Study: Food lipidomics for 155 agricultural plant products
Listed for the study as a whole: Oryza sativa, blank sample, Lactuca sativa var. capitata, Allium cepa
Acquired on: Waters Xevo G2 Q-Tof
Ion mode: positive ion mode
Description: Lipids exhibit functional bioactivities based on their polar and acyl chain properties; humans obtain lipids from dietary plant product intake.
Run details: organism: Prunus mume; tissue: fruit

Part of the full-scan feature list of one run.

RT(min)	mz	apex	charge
6.58	662.610	4.2e2	-
6.59	831.693	5.4e2	-
6.59	198.162	4.2e2	-
6.59	1082.763	3.4e2	-
6.59	111.089	8.9e2	-
6.59	585.564	6.5e2	-
6.59	726.686	6.4e2	-
6.59	782.648	6.1e2	-
6.59	637.595	5.2e2	1
6.59	779.542	4.5e2	-
6.60	546.513	5.2e2	-
6.60	279.161	4.7e2	-
6.60	125.110	4.4e2	-
6.60	716.521	4.3e2	-
6.60	749.648	3.8e2	-
6.60	735.635	8.9e2	-
6.60	760.644	8.8e2	-
6.60	690.493	7.9e2	-
6.60	301.218	5.6e2	-
6.60	554.450	5.3e2	-
6.60	574.501	4.5e2	-
6.60	868.708	4.1e2	-
6.60	712.478	4.0e2	-
6.60	697.688	3.4e2	-
6.60	129.103	4.9e2	-
6.61	778.540	7.4e2	-
6.61	392.282	6.1e2	-
6.61	912.686	5.8e2	-
6.61	167.039	5.2e2	-
6.61	728.638	5.1e2	-
6.61	596.547	1.0e3	-
6.61	865.702	9.6e2	-
6.61	546.524	7.3e2	-
6.61	1082.783	5.8e2	-
6.61	726.700	5.3e2	-
6.61	1463.978	5.1e2	-
6.61	1081.804	4.3e2	-
6.61	776.650	3.5e2	-
6.62	398.390	6.2e2	-
6.62	913.719	6.0e2	-
